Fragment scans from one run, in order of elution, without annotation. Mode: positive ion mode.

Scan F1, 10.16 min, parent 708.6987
231.1676 5
381.3851 35
397.3474 5
423.3524 4
424.3633 7
645.6249 89
649.6806 4
663.5988 5
663.6371 63
673.5984 5
690.5278 4
690.5524 10
690.6053 17
705.5764 100

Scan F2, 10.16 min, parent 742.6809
204.0836 6
335.2626 6
355.3009 4
384.3285 23
401.3563 36
423.3176 4
647.6655 5
665.5893 100
666.6039 6
683.6141 38
688.6306 5
707.5884 9
708.6032 14
742.6793 16

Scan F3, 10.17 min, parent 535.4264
94.0653 12
178.1640 8
248.2029 92
281.0472 33
290.2479 65
297.1897 18
314.2796 8
326.9651 8
332.2992 100
339.2390 26
415.0327 22
503.1082 13
518.2268 22
535.4261 88

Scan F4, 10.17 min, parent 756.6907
81.0706 16
147.1150 28
358.3139 17
395.3775 27
397.3716 36
401.3413 36
411.3579 96
412.3810 18
639.5910 57
665.5978 23
721.5602 12
721.6076 24
739.5651 99
756.6810 100

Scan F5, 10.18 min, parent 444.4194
73.0306 9
83.0826 6
85.1047 4
93.0689 6
94.0667 26
95.0937 6
107.0893 5
121.0648 35
121.0783 5
156.9625 4
161.0975 9
360.3193 46
402.3690 100
444.4243 25

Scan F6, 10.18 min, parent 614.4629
95.0863 22
290.2477 30
299.2628 37
313.2792 34
327.2822 24
332.2876 80
535.4261 83
561.4890 100
578.5355 55
578.5606 65
579.4852 32
596.4305 50
596.5529 58
614.4669 70

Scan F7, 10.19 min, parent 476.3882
80.0513 100
95.0855 4
121.0644 22
135.0804 3
147.0814 3
151.1519 2
161.0975 3
179.1812 5
263.2698 7
275.2745 5
313.2486 3
347.1895 3
397.3526 35
417.3996 8

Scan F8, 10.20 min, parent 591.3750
95.0960 12
116.9684 19
129.0518 5
133.0862 5
152.9855 9
173.0775 5
195.0360 100
313.2710 26
335.2574 11
388.3609 8
395.3747 6
573.5204 16
574.2906 29
574.4133 7

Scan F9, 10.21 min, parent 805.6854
57.0703 4
81.0764 4
83.0870 13
95.0864 3
121.0645 18
135.1124 5
175.1112 6
207.2064 4
313.2487 7
397.3447 100
409.3458 86
409.3764 3
770.6531 4
805.6808 8

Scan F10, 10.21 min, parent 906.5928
429.2959 6
431.2691 10
481.2964 6
481.3251 5
623.4246 47
623.4464 11
655.4822 7
673.4515 17
789.4716 57
789.5182 52
821.4875 5
839.5326 22
871.5983 19
906.6013 100

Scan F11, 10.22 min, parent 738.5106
86.0962 8
245.1842 20
330.1718 12
358.2706 10
465.3103 6
477.3826 6
477.4091 20
580.4984 7
597.4845 15
608.4964 21
685.5505 6
693.5955 9
720.5859 10
721.5740 100

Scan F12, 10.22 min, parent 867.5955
80.0482 5
201.1307 9
670.5374 31
738.5747 38
738.6043 22
867.6080 100

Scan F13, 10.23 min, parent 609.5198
165.0924 100
181.1232 23
221.0822 13
352.2536 19
355.0688 14
385.2293 14
427.3598 13
429.3671 21
574.4470 29
591.4756 18
591.5130 44
592.4368 15
592.4663 31
609.5244 33

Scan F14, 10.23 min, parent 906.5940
195.1434 9
605.4160 10
605.4399 10
623.3999 10
623.4374 43
655.4596 16
673.4623 16
673.4908 12
789.4669 19
789.4935 40
821.5117 24
839.5334 34
871.6042 9
906.6030 100

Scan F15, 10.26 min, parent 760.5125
80.0498 4
119.0846 4
236.1512 3
311.2508 3
355.2967 5
384.3297 28
401.3483 25
498.3748 10
665.5953 100
681.4590 6
683.5994 17
701.6149 55
707.5190 4
760.5023 5

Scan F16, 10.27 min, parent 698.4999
119.0850 44
384.3176 6
413.3211 17
645.5740 10
662.5396 8
662.5913 40
663.4824 11
663.5530 16
680.5631 27
680.5955 12
680.6103 8
680.6478 21
681.4672 100
681.6063 5

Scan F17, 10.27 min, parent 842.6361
263.1564 4
461.3244 38
479.3357 4
614.4946 6
662.6030 5
680.6140 14
680.6417 17
757.5720 5
757.6012 10
775.5688 7
801.5230 22
807.5847 14
819.5675 8
842.6398 100

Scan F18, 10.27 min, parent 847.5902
190.1039 1
650.5269 3
829.5495 2
847.5908 100

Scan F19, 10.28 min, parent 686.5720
105.0700 7
384.3224 7
385.3187 6
385.3331 17
386.3449 39
387.3476 32
401.3549 14
402.3551 18
403.3677 11
404.3675 14
609.4900 14
650.5748 12
668.6158 100
669.6326 31

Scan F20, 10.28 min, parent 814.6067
421.2980 26
443.3141 5
461.3285 22
493.2766 12
521.2893 7
521.3158 7
696.6544 3
743.5295 9
761.5497 5
761.5701 14
773.5115 100
779.5645 15
779.5991 7
814.6007 23

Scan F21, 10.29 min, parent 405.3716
80.0480 6
95.0863 7
107.0462 22
133.0628 19
134.0683 14
147.0804 14
148.0813 13
163.0726 6
164.0759 21
195.1365 20
237.1513 11
264.1604 8
276.2361 12
405.3730 100

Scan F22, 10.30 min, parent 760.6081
236.1479 4
355.3014 1
367.2971 1
384.3243 9
401.3506 6
480.3682 3
496.3522 1
498.3795 11
500.3954 2
665.5963 30
681.4398 1
683.6037 7
701.6168 13
760.6033 100

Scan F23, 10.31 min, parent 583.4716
81.0718 5
109.1032 3
145.0664 3
149.1383 3
151.1494 3
177.1620 2
394.4105 2
411.3620 100
530.4561 3
547.4938 3
565.4623 12
565.5530 6
566.5326 4
583.4777 11

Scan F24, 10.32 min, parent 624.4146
281.0633 20
311.2757 21
313.2700 21
338.3563 9
353.2831 29
383.1496 10
495.2698 30
543.4626 16
551.3253 18
588.5357 29
588.5734 31
589.4781 39
606.5648 100
607.3959 50

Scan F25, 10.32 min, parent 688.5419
372.3273 30
384.3293 47
386.3463 40
394.2969 20
412.3358 23
508.4674 22
639.6016 18
652.5897 22
653.5744 20
653.6088 76
670.5162 100
670.5847 29
670.6286 18
671.6075 49

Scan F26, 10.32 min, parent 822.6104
121.0635 20
122.0953 11
135.0852 13
147.1193 12
275.2376 9
411.3605 100
412.3611 35
412.3777 28
562.5507 11
737.6120 13
754.5582 10
772.5370 45
773.5341 13
805.6570 14

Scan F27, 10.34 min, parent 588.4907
93.0683 8
121.1040 13
195.0354 73
397.3725 23
429.3426 12
535.5134 13
552.4838 41
552.5053 34
553.4104 7
553.4437 20
570.4755 100
570.4952 42
571.3889 35
571.4952 7

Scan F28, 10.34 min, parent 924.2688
223.0667 8
266.9972 10
281.0524 21
341.0181 34
355.0696 100
371.1014 75
429.0890 78
445.1185 50
456.3634 10
474.3667 10
503.1041 12
734.5937 32
889.2274 17
924.2638 65

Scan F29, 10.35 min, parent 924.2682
121.0636 5
221.0867 6
223.0614 10
266.9968 14
281.0518 22
341.0264 25
355.0698 86
371.1025 74
411.3634 9
429.0874 75
445.1241 40
889.2208 14
889.2542 6
924.2713 100

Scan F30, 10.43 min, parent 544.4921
60.0459 6
95.0876 5
109.1009 3
225.2201 12
252.2698 11
264.2676 17
265.2466 19
270.2796 14
282.2793 47
300.2900 19
490.4506 12
508.4700 36
526.4785 100
544.4874 64

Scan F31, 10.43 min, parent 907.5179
415.3290 5
429.1072 2
569.1902 33
569.2119 27
597.1917 36
628.1932 14
628.2216 6
629.2164 100
629.2569 13
907.5297 96

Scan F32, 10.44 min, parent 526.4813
95.0843 3
238.2542 19
250.2527 100
268.2655 9
478.4450 4
478.4705 8
490.4662 31
508.4688 60
526.4881 4

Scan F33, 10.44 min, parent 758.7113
74.0983 49
384.3274 43
386.3427 84
395.3521 7
401.3538 21
403.3678 12
411.3593 25
412.3700 7
665.5900 6
667.5838 15
667.6207 82
685.6160 28
685.6469 33
758.7158 100

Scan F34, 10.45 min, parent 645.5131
250.0627 2
282.1617 3
306.1235 7
324.2119 3
362.1837 12
418.2470 22
474.3084 85
530.3744 55
586.4293 100
587.4330 3
645.5081 12

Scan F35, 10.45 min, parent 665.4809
100.1131 6
364.3591 7
366.3763 4
381.3840 20
383.4013 23
418.2520 5
474.3152 12
530.3754 14
586.4373 27
647.6453 100

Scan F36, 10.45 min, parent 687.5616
102.1292 3
105.0700 5
383.3976 3
384.3263 6
385.3309 14
386.3368 18
387.3457 29
388.3493 22
401.3513 4
402.3567 7
403.3616 9
404.3729 6
405.3763 9
669.6183 100

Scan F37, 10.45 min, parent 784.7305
100.1136 8
384.3181 4
384.3363 10
386.3414 33
387.3397 14
388.3508 10
401.3412 6
401.3561 10
403.3712 17
667.6136 100
669.5937 9
685.6190 45
687.6266 31
784.7213 17

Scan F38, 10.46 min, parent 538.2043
73.0484 7
147.0662 22
148.0671 6
149.0637 8
221.0850 6
281.0523 60
282.0532 34
283.0498 100
326.9690 9
328.9662 19
343.0183 13
417.0360 28
505.1081 30
521.1386 17

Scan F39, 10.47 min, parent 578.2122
60.0829 77
94.0691 15
95.0856 7
123.1151 30
137.1377 36
288.2245 33
560.4620 100
560.4948 9
560.5095 64

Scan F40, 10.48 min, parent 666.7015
100.1133 6
364.3557 3
365.3624 5
366.3741 3
367.3779 4
381.3846 13
382.3879 15
383.4005 13
384.4041 16
648.6470 100

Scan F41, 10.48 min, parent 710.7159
100.1134 4
364.3597 5
366.3740 4
381.3851 19
382.3827 2
383.4022 19
384.4038 3
647.6450 100
648.6481 5
665.6571 58

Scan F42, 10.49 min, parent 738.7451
74.0979 7
381.3865 13
383.3973 15
411.3609 3
510.4581 2
629.6263 4
645.6327 4
647.6366 100
649.6407 3
665.6472 52
720.5389 5
721.5673 3
726.5928 4
726.6356 3

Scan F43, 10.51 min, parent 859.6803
116.9683 4
195.0347 26
364.3601 4
381.3779 3
381.3935 6
383.4025 10
647.6419 100
647.6989 7
665.6420 97
665.7079 4
679.6084 3
736.5123 4
736.5438 8
859.6702 24

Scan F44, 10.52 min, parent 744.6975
311.2578 21
367.3003 3
384.3277 18
386.3426 31
401.3527 13
403.3669 18
547.4727 16
550.5223 4
565.4849 4
568.5217 4
667.6132 100
685.6202 30
744.6875 16

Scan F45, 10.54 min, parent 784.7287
105.0683 6
355.2976 6
384.3242 53
386.3321 7
386.3463 19
401.3510 13
403.3653 14
604.5203 7
665.5613 8
665.5908 15
667.6078 100
685.6210 35
766.5823 8
784.7288 21

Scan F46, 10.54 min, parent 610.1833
73.0475 16
147.0652 16
221.0791 24
266.9986 31
281.0498 28
307.3092 12
355.0728 100
400.9882 19
415.0186 19
592.4729 9
592.5536 17
592.5710 17
593.4900 9
610.1912 28

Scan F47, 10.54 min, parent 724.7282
100.1174 2
364.3590 2
381.3846 15
383.3968 11
647.6427 100
648.6478 2
665.6539 82

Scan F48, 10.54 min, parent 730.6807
384.3272 21
386.3435 34
401.3544 18
403.3707 17
550.5170 3
667.6126 100
685.6260 36
724.5984 10
730.6841 14

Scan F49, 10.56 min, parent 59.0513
41.0442 6
42.0122 13
42.0190 4
43.0217 100
44.0341 4
53.0037 6
59.0518 4

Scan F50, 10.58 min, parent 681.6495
100.1113 5
364.3564 9
381.3805 42
645.6233 100
663.6293 29
681.6428 46

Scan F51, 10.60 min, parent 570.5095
60.0465 3
245.2263 3
262.2526 22
263.2354 5
272.2569 3
280.2626 18
298.2749 11
516.4694 4
534.4865 20
552.4965 100
570.5035 57

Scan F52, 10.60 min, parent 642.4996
80.0510 7
276.2321 15
297.1956 3
318.2808 25
327.2880 2
339.2461 4
339.2991 2
342.3081 2
360.3262 58
381.2904 6
563.4522 100
589.5180 2
607.4987 3
624.5690 3

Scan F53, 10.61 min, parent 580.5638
109.1017 17
137.0604 12
151.1501 46
263.2364 17
280.2634 20
308.2554 19
314.2733 19
318.2753 21
360.3235 55
519.5568 72
545.4695 12
562.5244 100
563.4788 63
580.5623 45

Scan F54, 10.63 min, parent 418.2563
46.0673 27
46.0727 6
80.0480 3
83.0490 15
101.0601 27
107.0495 3
111.0456 39
129.0524 61
183.1012 27
201.1124 100
329.1561 23
401.2153 76

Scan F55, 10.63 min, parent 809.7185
83.0883 2
358.3107 3
381.3380 4
399.3615 72
411.3616 100
724.5778 3
809.7252 10

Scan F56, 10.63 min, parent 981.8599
382.3066 16
384.3278 18
399.3348 19
401.3521 10
411.3819 7
645.5763 12
663.5764 84
663.6079 9
665.5887 32
665.6121 15
963.8304 15
963.8786 19
964.8772 8
981.8464 100

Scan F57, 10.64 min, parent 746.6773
355.2980 3
367.3005 2
384.3263 37
401.3522 37
665.5941 100
666.5855 3
669.6226 6
683.5978 27
687.6394 3
693.6100 3
693.6349 4
701.6196 45
723.6019 68

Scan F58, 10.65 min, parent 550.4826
71.0893 2
80.0499 1
262.2549 2
532.5165 14
550.4791 100

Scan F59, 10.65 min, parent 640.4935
313.1771 18
339.1708 5
385.3239 5
521.3552 8
539.3779 15
561.4785 6
604.5316 16
604.5710 4
605.4487 100
605.5369 4
622.5730 10
622.6082 7
623.4150 7
623.4647 91

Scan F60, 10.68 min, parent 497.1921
81.0710 10
95.0876 11
367.1357 100
383.1133 7
384.1217 66

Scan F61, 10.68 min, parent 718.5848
355.2971 4
384.3251 39
401.3524 33
538.5157 2
556.5312 4
665.5936 100
683.6061 23
701.6154 44

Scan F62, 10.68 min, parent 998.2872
281.0494 21
297.0800 10
341.0184 35
355.0710 76
371.1042 53
429.0867 60
445.1197 45
503.1141 14
663.5854 16
665.5851 12
774.5374 28
981.8407 21
981.9031 16
998.2852 100

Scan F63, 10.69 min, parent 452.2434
60.0837 5
80.0502 100
108.0510 3
133.0634 7
134.0738 12
135.0758 5
147.0748 11

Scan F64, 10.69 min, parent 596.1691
122.0961 10
147.0666 30
221.0817 22
221.0933 10
267.0010 27
281.0548 42
305.2447 19
326.9657 41
355.0672 100
400.9908 26
560.4954 26
561.5451 15
579.5223 16
596.1662 21

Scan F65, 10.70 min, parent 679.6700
100.1141 8
364.3562 7
379.3726 6
380.3869 6
381.3822 20
397.4152 32
423.3609 5
524.4669 12
643.6102 7
644.5414 6
661.6161 8
661.6505 100
661.7293 5
679.6749 29

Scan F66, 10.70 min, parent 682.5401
100.1120 4
361.2654 6
364.3585 4
365.3584 6
381.3811 18
382.3883 23
397.4220 3
629.5178 2
645.6388 3
646.6307 100
664.5787 2
664.6370 23
664.6603 7
679.5726 3

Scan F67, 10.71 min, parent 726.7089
100.1114 3
364.3599 5
381.3830 31
382.3842 2
645.6270 100
649.6340 5
663.5802 4
663.6309 25
667.6603 8
673.6036 3
681.6476 87
708.5953 4

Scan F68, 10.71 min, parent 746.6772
105.0715 2
355.2991 3
384.3272 39
385.3347 3
387.3520 2
401.3523 31
665.5999 100
669.6124 6
683.6159 21
699.3874 2
701.6201 52
729.6600 3
746.6835 6

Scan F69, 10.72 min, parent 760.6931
355.3010 2
384.3262 28
395.3694 5
401.3530 38
665.5972 100
666.6022 4
683.6025 19
701.6150 48
715.6493 2
750.5449 53
751.5674 2

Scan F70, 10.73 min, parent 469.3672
109.1040 1
175.0719 6
177.0906 1
203.0724 30
204.0822 9
205.0830 4
469.3695 100

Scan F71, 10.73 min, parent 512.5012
80.0488 7
109.0995 3
242.2499 18
252.2655 12
253.2676 3
266.2664 5
270.2775 31
288.2869 3
469.3453 4
469.3789 4
476.4836 16
477.4620 13
494.4908 100
512.4997 39

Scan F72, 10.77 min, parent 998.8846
384.3061 4
384.3412 6
401.3518 7
663.5864 24
665.5969 59
681.5836 12
683.6100 19
939.5910 22
939.6587 6
963.8038 15
963.8600 11
981.8528 100
981.8809 35
981.9247 21

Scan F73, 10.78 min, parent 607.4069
80.0501 4
97.1023 5
111.1164 5
116.9679 13
195.0368 100
195.1217 19
303.2810 10
334.2365 11
565.5244 16
589.4730 29
589.4897 21
589.5277 3
589.5517 3
607.4118 13

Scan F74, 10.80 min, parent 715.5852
96.0438 3
144.0644 27
268.2687 7
352.2972 6
364.2895 12
366.2921 18
394.3056 4
403.3715 4
412.3051 9
536.5063 5
554.5138 32
697.5413 25
697.5801 100
697.6703 20

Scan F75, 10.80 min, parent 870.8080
413.3760 61
413.4000 12
435.3536 51
458.4358 100
847.5953 17

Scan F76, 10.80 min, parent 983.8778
384.3258 20
401.3510 26
665.5940 100
665.6308 2
666.5832 5
666.6085 9
683.6062 21
947.8528 15
965.8600 36
983.8702 80

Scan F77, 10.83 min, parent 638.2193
46.0684 11
335.2510 23
355.3752 15
356.3715 18
381.3784 12
382.3836 20
585.5226 12
602.5420 12
603.4871 24
603.5410 12
620.4841 22
620.5243 16
620.6073 100
621.4794 19

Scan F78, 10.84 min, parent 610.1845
73.0475 10
147.0653 8
207.0317 2
221.0830 27
266.9974 33
281.0496 27
326.9634 6
355.0680 100
356.0650 2
400.9825 17
415.0359 8
489.0525 2
577.1243 3
610.1785 41

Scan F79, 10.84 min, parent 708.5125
383.1400 5
439.2026 21
495.2648 58
551.3275 60
607.3900 68
608.3934 3
663.4518 100
664.4521 2
685.4375 12
708.5100 49

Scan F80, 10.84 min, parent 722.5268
60.0828 6
383.1398 5
439.2003 16
495.2651 50
551.3278 51
607.3904 53
663.4509 88
708.5997 2
722.5235 100

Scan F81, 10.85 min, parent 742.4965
80.0507 100
439.2009 7
495.2636 27
551.3258 27
607.3878 35
663.4503 76
742.4915 72

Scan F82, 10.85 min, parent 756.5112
94.0654 100
439.2149 8
495.2576 39
551.3228 37
576.5139 17
607.4002 24
663.4443 35
663.4744 20
671.4955 9
685.4401 9
721.5712 7
738.5623 45
738.6099 18
756.5181 34

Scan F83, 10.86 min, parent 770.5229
106.0876 5
108.0815 100
327.0937 4
383.1422 5
495.2693 4
551.3221 5
607.3878 8
663.4150 2
663.4511 8
664.4629 3
685.4362 86
702.4114 11
770.5328 30

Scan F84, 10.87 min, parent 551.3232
327.0735 28
383.1397 33
439.2065 67
495.2621 100
495.3181 2
551.3273 52

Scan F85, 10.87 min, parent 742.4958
80.0510 100
383.1423 2
439.2036 9
495.2669 32
551.3292 34
607.3907 40
663.4531 73
685.4311 3
742.4944 66

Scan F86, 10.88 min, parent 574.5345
264.2695 19
265.2800 15
282.2788 30
283.2819 15
284.2890 10
301.2942 7
507.4690 11
520.5016 6
536.5083 20
538.5091 35
554.4895 17
556.4835 10
556.5176 100
574.5422 32

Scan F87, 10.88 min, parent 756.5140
94.0659 52
105.0695 5
187.1591 3
355.2806 4
355.3054 29
384.3271 100
385.3191 9
401.3467 18
607.3865 11
663.4527 16
665.6016 53
756.5240 30

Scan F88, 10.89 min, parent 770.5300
108.0813 100
327.0797 13
383.1393 44
439.2023 64
495.2614 92
551.3090 4
551.3326 15
607.3940 8
663.4297 5
669.3030 6
685.4352 96
702.3954 6
702.4481 6
770.5227 19

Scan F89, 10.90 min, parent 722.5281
60.0824 6
383.1398 3
384.3226 2
414.3674 2
439.2023 7
495.2674 33
551.3312 34
607.3893 47
663.4549 80
722.5277 100

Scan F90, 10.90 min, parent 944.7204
439.2030 2
495.2742 6
551.3113 7
551.3351 14
572.5253 4
607.3929 34
608.3820 3
663.4512 100
664.4566 2
735.6204 5
735.6483 9
944.7229 8

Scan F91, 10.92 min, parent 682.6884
365.3645 7
381.3826 14
382.3865 19
440.2060 8
441.2086 6
496.2676 20
497.2703 25
552.3369 11
553.3344 28
608.3978 10
609.3943 48
646.6343 100
664.6342 24
665.4601 100

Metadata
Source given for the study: unidentified soil organisms
Instrument: TripleTOF 5600
Material: soil
Method: positive mode, TripleTOF 5600
Title: Nitrogen deposition soil samples
